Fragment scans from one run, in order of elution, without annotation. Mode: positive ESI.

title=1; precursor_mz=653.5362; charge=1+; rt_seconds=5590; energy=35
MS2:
635.6639, 999
634.8383, 155
403.2540, 56
599.7382, 41
443.4637, 40
523.6821, 31
439.3145, 28
387.1938, 28
406.9684, 27
607.1982, 26
636.6160, 25
389.3458, 21
617.5557, 19
593.7526, 19
620.6690, 16
400.6703, 15
309.3187, 15
471.4859, 14
END

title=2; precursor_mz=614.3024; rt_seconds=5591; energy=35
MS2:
595.5603, 999
596.5291, 641
597.3802, 415
567.5037, 388
577.7618, 251
539.2764, 225
569.1013, 221
221.1664, 163
411.4676, 154
441.4485, 146
523.1114, 129
509.5848, 127
425.2899, 122
416.3032, 102
555.5970, 100
293.2339, 92
415.3466, 91
578.8317, 88
END

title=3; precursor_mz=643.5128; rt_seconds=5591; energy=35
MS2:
625.4794, 999
624.6933, 807
626.4231, 342
389.4285, 306
614.8589, 242
331.3442, 230
392.2563, 226
567.5836, 200
287.2426, 193
273.2960, 184
596.4382, 172
391.3046, 172
507.5194, 166
597.4521, 156
611.4761, 152
606.9444, 136
594.4677, 119
453.4478, 118
END

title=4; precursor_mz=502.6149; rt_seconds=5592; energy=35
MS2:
484.5046, 999
485.3588, 792
466.3198, 211
457.2434, 194
431.1693, 178
443.7838, 178
470.4791, 177
456.2624, 174
474.1778, 171
459.1478, 159
453.0782, 156
459.8023, 153
493.2785, 141
441.2426, 131
369.2820, 126
359.3730, 123
444.4973, 116
471.3325, 111
END

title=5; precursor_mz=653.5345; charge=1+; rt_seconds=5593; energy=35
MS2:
635.6706, 999
635.0650, 364
389.2793, 59
617.4371, 55
403.2949, 48
265.3317, 44
383.2757, 43
599.6265, 41
439.3837, 39
401.4747, 35
621.4492, 32
387.4045, 32
594.8108, 31
607.3649, 22
625.4407, 21
443.4572, 20
633.7720, 19
407.1848, 19
END

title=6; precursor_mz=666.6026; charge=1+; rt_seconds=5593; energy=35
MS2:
649.4946, 999
650.5101, 216
417.3114, 128
631.6721, 90
389.3715, 90
313.3367, 88
465.5010, 80
537.4727, 79
623.7285, 78
415.0964, 75
477.1973, 71
609.3738, 61
513.5038, 57
296.1620, 55
433.2438, 54
622.4286, 52
621.7575, 49
593.2403, 48
END

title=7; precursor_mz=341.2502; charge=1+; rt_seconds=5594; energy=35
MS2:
325.3189, 999
301.1552, 99
249.2734, 86
123.1485, 84
175.0644, 67
307.1843, 54
151.0884, 38
109.0498, 33
161.1348, 31
172.9986, 29
171.0884, 27
107.1320, 26
174.1612, 26
199.1221, 24
134.9990, 24
273.1790, 23
110.9800, 23
137.1480, 22
END

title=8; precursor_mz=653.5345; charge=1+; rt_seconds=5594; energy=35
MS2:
635.6066, 999
636.6788, 615
389.2664, 63
265.3173, 59
403.3350, 55
401.2186, 36
387.1417, 36
247.1725, 35
599.5839, 34
443.5309, 31
637.5803, 31
390.4094, 30
407.0461, 28
404.3531, 25
613.5880, 25
402.2812, 24
607.4495, 23
608.4100, 23
END

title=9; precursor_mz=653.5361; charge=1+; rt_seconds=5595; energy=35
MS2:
635.6158, 999
634.7963, 126
403.4570, 66
389.3549, 50
387.3390, 40
401.3777, 36
599.7636, 33
265.3125, 31
621.2106, 29
593.5206, 24
443.5098, 18
371.1534, 18
383.1631, 18
247.1715, 18
609.3996, 17
439.4243, 17
637.7734, 16
607.0439, 15
END

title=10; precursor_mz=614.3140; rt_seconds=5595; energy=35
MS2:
596.4327, 999
595.3262, 689
567.6150, 519
597.4319, 295
526.5708, 229
509.5429, 210
227.2000, 173
568.5542, 166
282.2911, 166
483.3003, 141
461.3105, 128
553.3176, 120
403.1921, 118
579.3957, 113
338.1376, 112
415.3650, 112
578.2767, 112
271.0713, 111
END

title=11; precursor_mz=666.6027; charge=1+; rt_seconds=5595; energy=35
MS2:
649.5710, 999
648.8754, 280
439.3953, 249
621.2761, 180
415.3942, 178
635.4752, 176
650.6740, 142
521.3771, 104
449.1720, 103
479.4589, 103
311.3520, 101
319.2650, 101
625.4488, 96
623.2156, 93
563.2902, 92
577.5959, 84
406.4917, 79
618.7192, 77
END

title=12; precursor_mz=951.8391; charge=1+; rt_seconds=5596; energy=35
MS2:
936.0515, 999
697.6215, 410
935.3115, 402
933.4766, 183
919.4996, 89
905.3962, 82
316.9428, 52
861.5794, 46
309.1790, 45
892.1224, 44
431.0571, 41
625.5695, 40
669.6554, 39
823.5802, 39
515.2476, 38
447.3188, 36
503.1970, 33
699.7629, 28
END

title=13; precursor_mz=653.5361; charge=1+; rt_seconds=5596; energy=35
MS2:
635.6255, 999
636.6290, 567
403.4345, 64
637.4623, 63
443.3876, 54
599.6804, 49
265.2821, 43
323.3744, 42
371.2964, 38
387.2569, 36
401.4716, 35
389.4136, 29
385.3960, 29
439.2580, 28
383.4571, 23
622.4050, 20
402.6959, 19
247.2787, 19
END

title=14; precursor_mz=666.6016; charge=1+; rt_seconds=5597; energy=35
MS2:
648.6439, 999
649.5591, 310
657.2429, 159
621.4048, 153
631.6484, 111
647.4565, 104
513.4672, 98
630.7107, 92
421.4816, 80
494.3888, 75
611.8788, 75
398.1911, 74
626.0095, 71
537.4542, 63
606.9436, 57
407.7796, 57
634.4341, 53
305.2098, 51
END

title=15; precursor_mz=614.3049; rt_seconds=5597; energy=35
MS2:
595.3905, 999
596.3378, 962
567.6401, 703
568.5840, 528
227.2085, 505
597.4474, 380
282.2322, 270
573.0222, 203
577.7529, 187
578.6305, 177
553.5449, 173
283.0656, 172
569.5593, 155
447.1972, 150
509.8478, 145
360.8417, 139
515.2588, 139
590.6956, 136
END

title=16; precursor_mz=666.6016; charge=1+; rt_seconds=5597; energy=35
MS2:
649.7344, 999
649.0058, 610
621.5174, 165
607.7555, 133
610.4445, 111
538.2903, 88
457.2099, 77
609.3304, 76
351.3633, 71
639.6723, 70
607.0892, 69
623.6784, 68
515.7247, 62
337.3014, 62
439.4408, 59
296.9619, 57
281.2191, 56
586.2454, 54
END

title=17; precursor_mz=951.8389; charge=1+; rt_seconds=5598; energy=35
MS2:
935.7981, 999
697.5847, 175
933.3867, 106
433.2853, 77
905.6309, 75
431.0806, 75
910.4405, 68
625.4662, 51
698.7136, 51
669.7980, 47
683.0003, 40
681.8906, 37
447.4080, 37
874.3788, 36
917.7776, 33
685.2684, 29
485.8386, 29
701.4474, 28
END

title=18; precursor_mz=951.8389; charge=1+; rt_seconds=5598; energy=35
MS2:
935.8004, 999
697.6385, 328
936.8891, 294
431.2885, 142
698.6910, 72
702.1221, 51
641.7213, 45
909.8376, 41
701.2396, 39
433.1617, 39
683.5660, 33
626.0817, 33
449.2726, 32
934.0747, 29
893.7270, 25
447.2454, 22
671.6693, 22
918.4617, 21
END

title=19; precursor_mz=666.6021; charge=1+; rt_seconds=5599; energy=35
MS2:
648.7568, 999
620.6855, 193
313.0801, 163
524.4454, 146
625.6686, 128
648.1093, 115
465.4961, 94
385.0886, 93
336.2816, 85
606.9490, 85
637.3592, 84
649.8786, 76
337.4101, 75
603.8458, 75
594.1409, 72
631.3458, 70
497.9775, 66
635.0710, 64
END

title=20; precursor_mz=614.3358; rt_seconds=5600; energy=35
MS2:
595.7498, 999
596.5448, 625
597.3353, 552
567.5729, 431
227.2485, 278
553.4272, 240
568.3968, 205
569.3445, 166
539.4307, 154
577.6240, 148
554.6292, 114
389.3724, 112
279.1464, 112
383.4193, 112
331.6550, 106
395.3983, 106
573.2138, 106
371.2747, 104
END

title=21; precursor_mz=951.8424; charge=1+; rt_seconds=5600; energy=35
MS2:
935.8806, 999
697.4720, 341
934.8960, 168
701.5670, 121
933.3542, 105
431.1602, 86
433.2593, 63
915.1487, 61
683.6412, 58
670.5728, 53
447.1128, 50
687.1321, 48
930.4562, 47
917.9594, 47
512.2297, 44
700.8701, 44
640.6445, 43
449.3193, 40
END

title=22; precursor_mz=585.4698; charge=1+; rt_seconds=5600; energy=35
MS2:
567.3290, 999
568.2671, 296
525.3109, 185
527.7292, 164
539.1423, 140
433.2354, 136
286.9080, 129
331.1348, 108
523.5965, 81
526.6458, 80
372.2672, 76
483.4801, 76
509.5181, 71
215.1156, 70
371.4547, 69
522.4820, 63
521.4636, 63
485.3591, 63
END

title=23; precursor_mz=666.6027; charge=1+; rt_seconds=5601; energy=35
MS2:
648.7139, 999
649.7698, 396
415.3962, 196
630.7595, 180
609.0322, 146
492.0867, 117
624.9539, 117
621.4569, 112
657.4268, 110
620.4940, 103
647.9445, 99
394.2181, 92
602.8121, 87
384.4630, 82
591.2000, 80
631.6703, 77
626.4501, 76
633.6173, 72
END

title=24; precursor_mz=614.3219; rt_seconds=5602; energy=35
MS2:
595.4813, 999
596.4818, 933
567.6222, 842
597.4203, 756
227.1456, 566
509.6605, 367
568.5704, 316
423.4105, 143
407.0310, 141
425.2079, 130
409.0341, 122
582.5783, 119
311.3799, 114
539.5032, 112
380.3596, 108
604.7966, 107
553.5559, 106
191.0988, 104
END

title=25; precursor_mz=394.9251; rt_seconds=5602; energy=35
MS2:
377.3723, 999
348.3118, 373
376.2793, 323
349.3788, 266
353.2343, 60
337.2529, 58
281.2570, 58
339.1555, 55
359.1979, 55
333.8640, 49
255.2254, 49
297.3556, 46
295.1964, 46
266.3293, 45
354.4000, 42
283.1874, 42
363.2842, 41
358.4166, 41
END

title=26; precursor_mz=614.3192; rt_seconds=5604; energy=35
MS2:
595.5391, 999
227.1871, 839
597.4395, 827
567.5960, 773
596.4150, 714
568.5317, 505
515.3029, 219
569.3915, 205
551.3549, 183
547.2854, 162
415.2672, 157
501.2889, 153
556.5781, 151
309.8027, 148
423.3846, 132
577.6312, 123
573.0101, 118
482.7235, 115
END

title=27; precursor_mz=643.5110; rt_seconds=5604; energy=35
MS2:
625.4456, 999
624.7419, 905
389.3389, 334
607.2812, 327
433.2219, 312
596.8152, 284
599.5352, 260
312.3849, 221
626.0646, 219
597.6117, 198
626.6961, 179
593.2302, 167
287.1524, 167
306.9163, 149
509.4931, 143
575.6299, 141
409.4476, 141
501.3212, 136
END

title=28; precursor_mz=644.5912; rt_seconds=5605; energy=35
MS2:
626.5504, 999
627.5232, 524
625.5137, 298
608.3746, 265
609.1240, 237
451.3524, 189
600.1282, 169
509.7742, 161
598.4861, 145
613.5130, 118
224.7957, 113
470.1067, 107
614.1602, 102
291.0637, 98
501.5754, 93
547.0578, 91
568.6921, 88
487.4497, 87
END

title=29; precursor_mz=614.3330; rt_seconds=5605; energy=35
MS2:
227.1400, 999
595.6260, 822
597.5063, 728
596.5472, 639
567.6343, 467
283.2980, 258
568.6585, 241
553.5011, 176
525.6736, 160
509.6694, 128
604.7324, 121
579.3890, 100
582.5840, 97
578.3331, 94
572.8659, 92
441.2859, 81
391.0348, 78
287.1517, 78
END

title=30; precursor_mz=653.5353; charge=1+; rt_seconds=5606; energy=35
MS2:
635.6496, 999
636.6520, 645
401.3684, 68
443.4429, 63
403.3376, 44
323.3235, 42
389.4439, 37
599.6612, 36
637.3245, 34
387.3358, 33
467.4662, 29
455.3600, 28
596.7216, 21
407.1635, 19
404.4304, 19
439.6898, 18
247.2479, 17
406.4744, 16
END

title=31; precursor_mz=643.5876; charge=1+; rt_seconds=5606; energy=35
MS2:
627.3725, 999
626.5593, 926
625.7232, 661
523.3439, 444
586.6544, 391
572.9110, 334
389.3445, 287
267.2446, 267
373.0316, 250
598.2048, 234
609.2321, 234
629.6070, 223
301.2775, 219
565.3758, 204
393.0052, 190
509.9992, 178
331.1683, 178
596.8234, 173
END

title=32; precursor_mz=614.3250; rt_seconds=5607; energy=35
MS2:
597.3807, 999
595.4523, 749
596.4725, 562
567.7811, 537
227.2428, 403
569.4590, 141
553.4678, 105
331.3861, 100
221.1266, 98
578.5531, 97
425.4175, 97
521.2578, 93
555.3359, 89
556.6669, 86
456.2358, 79
451.5175, 78
582.1248, 78
351.0960, 76
END

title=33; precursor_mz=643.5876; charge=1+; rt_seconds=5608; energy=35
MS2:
625.2339, 999
626.2509, 288
597.4789, 247
389.3041, 230
608.4534, 195
612.4548, 145
287.0212, 139
607.0042, 138
410.0156, 133
408.9707, 110
390.2563, 88
227.1835, 83
585.7162, 81
521.2983, 78
553.4360, 76
392.6982, 76
568.9086, 70
356.3290, 57
END

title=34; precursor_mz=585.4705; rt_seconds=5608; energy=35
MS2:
567.3105, 999
568.2728, 383
467.6644, 147
527.6450, 130
549.3149, 110
566.3715, 101
544.0004, 98
471.6917, 95
539.1471, 95
331.0830, 93
509.7735, 92
395.6514, 89
540.1317, 83
287.1191, 75
451.4323, 72
482.3593, 71
293.9973, 65
553.1505, 59
END

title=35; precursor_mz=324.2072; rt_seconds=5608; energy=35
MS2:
268.1389, 999
306.1024, 33
212.1936, 27
184.1681, 12
183.1540, 11
END

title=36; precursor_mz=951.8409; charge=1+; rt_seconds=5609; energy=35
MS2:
936.7879, 999
937.8716, 466
698.6439, 219
697.8343, 137
432.4622, 78
431.4535, 65
699.6881, 49
702.0058, 38
669.9230, 38
671.5838, 37
702.6967, 37
434.2065, 35
672.8936, 31
895.6295, 29
935.5197, 28
670.8197, 27
451.4112, 26
767.7448, 25
END

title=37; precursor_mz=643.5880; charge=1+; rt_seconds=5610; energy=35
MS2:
625.5704, 999
624.7897, 675
626.5056, 440
611.6038, 317
392.4406, 262
597.5925, 243
273.1976, 241
331.3166, 211
525.4462, 201
468.0484, 193
323.3320, 182
391.4494, 169
634.9673, 166
509.4739, 162
390.4737, 161
371.3883, 141
527.4620, 137
534.4046, 128
END

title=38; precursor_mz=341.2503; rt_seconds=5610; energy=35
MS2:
323.2033, 999
173.0801, 101
305.2386, 63
135.0448, 55
247.2584, 55
159.0800, 51
121.0562, 46
142.9482, 41
312.3602, 40
187.0897, 38
106.9769, 34
313.3206, 31
295.2644, 31
245.2339, 30
169.0947, 27
211.0530, 27
149.1635, 27
183.1558, 26
END

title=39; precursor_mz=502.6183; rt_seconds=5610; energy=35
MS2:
484.3120, 999
485.3308, 940
456.1992, 289
442.5106, 226
445.4839, 201
457.4076, 166
281.1980, 131
404.8502, 110
461.0963, 105
387.2370, 98
480.7381, 98
453.3570, 96
414.3743, 94
377.2949, 90
269.2911, 79
341.2288, 76
258.7696, 73
249.0904, 69
END

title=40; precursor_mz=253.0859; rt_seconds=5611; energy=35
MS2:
151.0567, 999
235.1676, 714
195.0837, 297
211.0717, 245
238.1457, 180
197.2386, 162
217.2425, 125
212.0549, 105
128.8989, 101
123.0975, 100
109.0555, 91
224.7428, 79
167.1585, 78
207.1452, 78
95.0037, 63
177.0389, 62
165.1109, 53
153.0063, 51
END

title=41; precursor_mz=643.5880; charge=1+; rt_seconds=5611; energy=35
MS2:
626.4980, 999
627.5074, 665
598.5814, 252
583.9999, 250
393.3701, 228
331.3469, 218
616.5126, 213
603.1282, 184
586.8033, 178
516.7428, 158
597.9556, 158
341.2408, 148
576.7584, 143
587.5163, 141
621.6832, 135
372.9474, 113
467.5447, 112
523.4294, 110
END

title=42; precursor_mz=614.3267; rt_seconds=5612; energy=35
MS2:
597.3051, 999
227.1414, 985
596.1701, 937
595.1751, 442
567.4360, 391
568.4420, 236
577.9490, 181
525.3785, 157
550.7278, 144
555.6528, 140
509.7661, 124
553.4780, 122
573.2410, 110
359.0059, 99
554.5569, 89
393.4115, 87
282.7298, 79
220.9621, 74
END

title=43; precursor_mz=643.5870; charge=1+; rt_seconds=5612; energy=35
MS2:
625.5079, 999
624.8420, 395
611.0834, 277
626.7639, 272
408.6542, 228
596.8784, 207
583.5759, 190
389.2731, 176
597.9092, 163
594.5421, 151
335.3243, 150
608.4049, 146
585.6628, 145
626.1235, 131
586.6034, 114
392.1573, 106
607.5286, 101
472.0369, 92
END

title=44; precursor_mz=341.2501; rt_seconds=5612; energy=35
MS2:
323.2195, 999
172.9523, 130
247.2361, 90
305.2933, 71
135.0947, 57
121.0783, 56
158.9759, 54
169.0343, 53
143.1205, 47
295.1581, 45
251.2965, 30
187.1090, 29
211.1533, 27
245.2114, 25
299.3099, 24
325.1791, 24
107.0875, 22
130.9428, 22
END

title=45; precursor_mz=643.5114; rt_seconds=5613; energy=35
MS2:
625.4998, 999
624.6227, 605
331.2765, 320
597.0490, 241
335.3585, 220
312.3126, 155
391.3841, 141
608.5665, 135
607.3245, 132
567.5833, 131
409.7725, 127
568.9775, 126
509.7881, 119
553.3589, 118
469.4879, 105
525.4367, 93
371.3829, 91
390.3600, 91
END

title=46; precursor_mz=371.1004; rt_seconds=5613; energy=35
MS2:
355.0570, 999
352.2726, 199
353.2647, 148
324.3972, 23
335.2747, 19
362.1031, 13
329.3983, 13
283.8227, 12
254.7263, 12
327.1623, 11
325.3481, 11
259.2868, 11
343.4044, 10
END

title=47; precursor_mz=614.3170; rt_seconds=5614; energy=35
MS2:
597.3772, 999
595.6185, 767
227.2773, 741
596.6306, 645
567.8480, 511
509.3950, 219
555.5151, 201
568.8671, 200
570.0947, 171
581.7764, 167
565.1393, 145
331.3384, 142
415.4479, 140
577.7797, 136
525.2265, 132
282.3163, 130
425.1644, 124
441.4068, 123
END

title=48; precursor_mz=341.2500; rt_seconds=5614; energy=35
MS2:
323.2446, 999
173.1676, 111
247.1412, 57
135.1551, 57
143.0908, 50
305.2957, 48
159.0229, 48
121.0303, 45
299.3562, 45
123.1005, 32
169.0889, 29
149.1469, 25
245.2473, 23
107.0460, 23
312.3781, 23
170.9929, 23
325.0481, 23
251.2893, 23
END

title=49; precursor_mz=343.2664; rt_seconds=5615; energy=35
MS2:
325.3399, 999
324.3203, 383
314.3825, 245
301.3112, 48
109.0572, 43
123.0347, 34
249.2625, 32
247.0940, 29
111.0907, 28
151.0907, 25
301.9681, 25
174.1446, 23
175.0932, 23
121.0294, 21
161.1572, 20
137.1566, 19
296.2638, 19
143.1015, 18
END

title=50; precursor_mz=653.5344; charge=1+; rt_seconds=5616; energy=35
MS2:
635.6896, 999
634.6583, 130
403.3401, 76
443.4958, 37
389.3113, 34
387.2549, 31
401.4858, 27
439.3618, 26
453.3769, 25
407.2565, 25
621.5368, 24
323.3126, 21
370.9162, 21
265.1823, 19
609.6545, 17
595.6082, 17
468.5170, 16
617.2341, 16
END

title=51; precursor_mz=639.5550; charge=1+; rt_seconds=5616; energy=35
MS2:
389.3342, 999
621.5600, 811
622.5925, 678
387.1966, 543
407.1094, 478
406.4247, 473
611.5617, 349
371.1600, 342
390.2907, 321
388.2098, 178
407.8674, 161
369.3098, 160
623.5629, 151
205.0508, 121
359.2065, 115
595.3701, 108
612.6716, 106
404.8190, 91
END

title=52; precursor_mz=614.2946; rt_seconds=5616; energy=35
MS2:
227.2637, 999
597.4620, 837
596.5773, 622
567.6649, 616
595.6896, 591
509.6030, 302
568.6732, 275
579.4531, 177
479.2586, 171
539.3480, 160
267.2695, 155
553.5542, 142
555.3214, 141
510.6795, 138
282.2419, 129
425.4246, 124
556.9443, 114
415.1004, 110
END

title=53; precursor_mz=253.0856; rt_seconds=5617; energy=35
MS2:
150.9490, 999
235.1896, 430
225.0825, 191
197.1618, 164
195.0728, 141
238.2921, 126
211.1612, 95
123.1097, 79
217.2145, 76
129.0791, 67
237.0056, 64
135.1284, 63
166.9164, 60
177.2156, 51
206.8588, 49
159.0591, 48
171.0265, 46
211.9643, 46
END

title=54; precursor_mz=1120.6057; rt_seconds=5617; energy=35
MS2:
960.9548, 999
1102.9166, 976
869.7319, 717
805.8275, 631
1102.2996, 608
481.1730, 421
443.3095, 401
669.7453, 373
990.4680, 348
1077.8271, 341
879.9608, 322
948.1265, 305
839.7317, 256
863.5123, 247
744.4959, 241
809.2444, 238
1072.6565, 235
1042.9399, 228
END

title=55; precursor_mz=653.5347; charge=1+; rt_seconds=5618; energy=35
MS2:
635.6719, 999
634.8680, 173
443.4631, 56
403.3456, 54
387.3552, 49
439.4273, 37
401.2688, 37
621.2523, 35
389.3006, 33
383.3708, 32
323.3727, 27
607.4089, 24
599.6650, 20
507.5258, 18
313.1393, 15
407.3599, 15
593.3563, 14
481.5408, 14
END

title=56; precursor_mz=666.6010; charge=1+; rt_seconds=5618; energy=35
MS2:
649.5181, 999
648.7253, 253
607.3946, 182
293.3357, 144
650.8618, 144
621.0302, 136
591.4246, 131
465.4431, 129
439.2618, 122
609.3604, 116
414.3788, 105
417.4205, 94
593.4286, 90
625.2000, 89
473.6535, 79
429.0800, 77
495.6635, 77
635.7210, 72
END

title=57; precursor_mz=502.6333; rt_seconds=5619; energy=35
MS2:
484.4560, 999
485.4150, 844
453.0452, 351
457.4163, 350
456.2583, 284
461.0383, 248
443.2043, 211
255.1682, 166
458.2680, 163
415.1283, 161
193.0187, 159
475.3500, 156
467.2708, 155
413.3277, 122
170.9245, 118
412.4191, 113
438.8999, 109
264.9435, 105
END

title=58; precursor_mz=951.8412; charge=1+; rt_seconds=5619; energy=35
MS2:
935.7610, 999
936.8757, 364
697.6567, 252
431.2056, 157
698.6563, 78
683.3614, 69
701.5275, 56
671.8157, 49
685.3823, 40
933.7127, 30
433.2137, 30
864.5686, 29
669.6193, 26
909.3147, 23
627.3774, 21
670.6981, 20
625.7731, 20
831.5484, 19
END

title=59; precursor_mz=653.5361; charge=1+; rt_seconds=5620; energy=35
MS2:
635.7526, 999
635.1148, 314
403.4232, 62
389.4507, 49
387.3798, 42
401.0523, 34
406.9330, 29
386.7086, 28
595.6011, 27
599.7101, 26
593.7086, 24
621.4252, 21
385.3111, 21
443.4540, 19
323.3374, 19
327.0320, 17
383.4255, 17
399.3325, 16
END

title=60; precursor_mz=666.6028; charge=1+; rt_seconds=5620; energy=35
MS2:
649.4906, 999
607.4492, 199
650.4747, 123
336.2623, 123
457.4135, 117
415.4607, 105
469.4325, 84
334.9385, 77
609.5126, 66
369.2535, 64
433.0144, 63
417.4699, 62
343.3895, 60
621.8281, 58
494.7676, 56
384.8929, 56
289.0630, 53
571.8243, 50
END

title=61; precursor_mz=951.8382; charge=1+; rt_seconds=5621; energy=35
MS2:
935.8716, 999
697.5920, 215
934.8445, 152
431.3023, 130
701.2545, 97
909.8917, 66
905.5014, 58
683.4080, 57
433.4725, 55
863.6839, 48
449.1111, 35
541.2668, 34
669.8923, 32
465.3865, 31
698.4473, 30
701.9755, 30
625.4454, 27
451.2567, 26
END

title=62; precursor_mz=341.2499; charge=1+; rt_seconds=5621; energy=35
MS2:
325.2916, 999
324.3948, 510
314.3887, 318
307.3273, 87
109.0406, 45
110.9634, 45
123.0597, 41
273.1877, 35
247.1685, 33
301.2796, 31
137.1682, 30
327.2093, 28
175.1041, 27
135.0469, 26
255.1544, 25
168.8530, 25
151.0759, 25
160.1174, 22
END

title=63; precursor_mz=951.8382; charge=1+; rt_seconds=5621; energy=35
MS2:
936.7929, 999
938.0098, 410
698.6705, 278
697.5822, 142
702.4509, 84
934.9714, 80
672.7491, 47
432.0220, 42
732.3762, 38
671.7859, 33
641.5574, 31
907.5930, 30
684.5409, 30
699.5097, 30
391.0106, 30
489.9714, 29
654.8505, 29
735.8943, 27
END

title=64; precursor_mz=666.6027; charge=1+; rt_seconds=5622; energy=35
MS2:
648.7044, 999
648.0495, 745
649.5861, 270
621.5626, 260
311.3245, 249
620.2220, 212
631.1556, 208
396.2700, 198
606.8893, 158
578.6971, 128
506.4906, 107
262.9788, 102
335.8403, 101
553.4182, 100
638.3203, 95
608.3972, 93
337.3636, 91
438.2268, 88
END

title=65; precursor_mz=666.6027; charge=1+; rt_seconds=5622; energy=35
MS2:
649.6935, 999
607.5980, 239
648.9020, 208
650.5023, 133
621.3814, 126
593.6383, 125
581.3051, 108
435.3518, 84
535.2570, 83
415.2759, 79
407.0351, 72
324.9752, 67
476.5134, 66
639.5803, 60
433.2614, 59
577.0611, 58
622.3166, 55
488.7429, 54
END

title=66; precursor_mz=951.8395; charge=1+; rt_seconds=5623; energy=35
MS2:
935.8174, 999
936.9661, 556
697.6159, 343
698.6461, 102
701.6139, 93
934.7219, 85
431.3043, 64
625.7098, 56
433.1443, 41
683.8190, 36
669.6631, 34
448.7832, 33
685.3881, 29
906.0434, 24
908.3622, 24
682.9727, 23
627.5793, 23
892.8539, 20
END

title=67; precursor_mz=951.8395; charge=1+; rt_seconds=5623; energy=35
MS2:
935.8334, 999
697.4973, 366
934.5999, 82
449.2609, 69
431.2993, 66
403.3692, 61
683.2692, 59
698.5364, 59
433.0486, 51
701.6015, 48
905.4951, 44
451.2805, 40
868.7484, 34
669.9219, 33
575.2361, 32
447.1979, 30
936.4536, 27
880.0654, 26
END

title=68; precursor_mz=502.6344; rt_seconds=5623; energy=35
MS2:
484.3858, 999
485.5524, 689
456.3710, 244
457.4747, 207
439.5084, 172
443.5081, 154
483.6559, 151
458.2890, 149
452.0309, 147
296.1999, 137
475.1524, 121
425.4385, 119
414.3565, 112
415.4168, 111
277.2064, 105
460.6668, 104
479.5460, 102
461.6720, 101
END

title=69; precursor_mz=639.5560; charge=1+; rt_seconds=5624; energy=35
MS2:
621.5920, 999
389.3209, 854
407.0153, 517
620.8961, 331
387.2292, 312
611.6757, 243
371.4138, 198
369.3091, 159
205.0206, 110
622.4929, 105
233.0068, 76
406.1243, 73
319.1074, 67
579.6103, 64
578.7137, 54
221.1628, 49
191.0914, 39
592.7587, 38
END

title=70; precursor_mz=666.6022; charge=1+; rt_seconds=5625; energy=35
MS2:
648.7529, 999
649.8659, 320
621.3786, 318
620.3161, 318
647.6965, 287
638.7652, 209
606.5679, 180
521.3411, 164
614.1976, 149
631.0388, 148
226.1132, 139
480.9850, 134
588.6166, 132
560.6409, 120
457.4308, 110
472.8996, 104
352.2447, 104
520.4703, 104
END

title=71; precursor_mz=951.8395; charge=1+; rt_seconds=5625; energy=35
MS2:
935.9351, 999
935.0852, 273
697.6942, 262
933.3417, 142
431.2682, 138
905.6881, 59
683.4763, 58
701.4315, 55
678.5894, 49
451.1435, 38
581.6215, 37
533.6014, 36
698.7944, 33
782.5084, 32
797.6118, 31
433.3156, 29
361.1038, 29
604.3596, 28
END

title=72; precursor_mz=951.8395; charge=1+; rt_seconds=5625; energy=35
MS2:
935.9283, 999
936.9693, 648
697.6495, 346
431.3538, 155
698.6556, 110
935.2542, 68
701.4846, 61
863.0616, 52
702.4434, 47
699.5270, 40
639.4411, 40
432.3613, 39
934.0547, 39
626.3069, 38
613.4641, 33
448.9756, 29
685.5033, 29
683.1628, 28
END

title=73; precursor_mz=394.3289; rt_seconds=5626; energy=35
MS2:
376.3066, 999
348.3084, 755
353.1075, 236
377.2489, 147
375.3134, 105
304.2746, 93
302.2562, 87
237.1048, 86
331.8976, 80
316.7654, 62
358.4290, 57
385.4225, 50
324.3694, 50
334.2369, 49
337.0729, 48
155.0052, 48
335.3471, 45
318.3489, 44
END

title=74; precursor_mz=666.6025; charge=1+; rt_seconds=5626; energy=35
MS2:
648.5544, 999
647.8541, 353
619.9262, 327
649.5388, 321
630.0777, 198
620.6620, 180
407.4069, 173
564.4199, 166
245.2574, 150
414.7195, 148
556.3842, 119
481.3822, 105
588.8508, 98
577.6924, 94
518.6960, 92
606.4460, 90
651.6534, 88
391.3716, 84
END

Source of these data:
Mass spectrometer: LTQ-FT (Thermo Fisher Scientific)
Run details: blank injection
Dataset: LC-MS analysis of parsley
Repository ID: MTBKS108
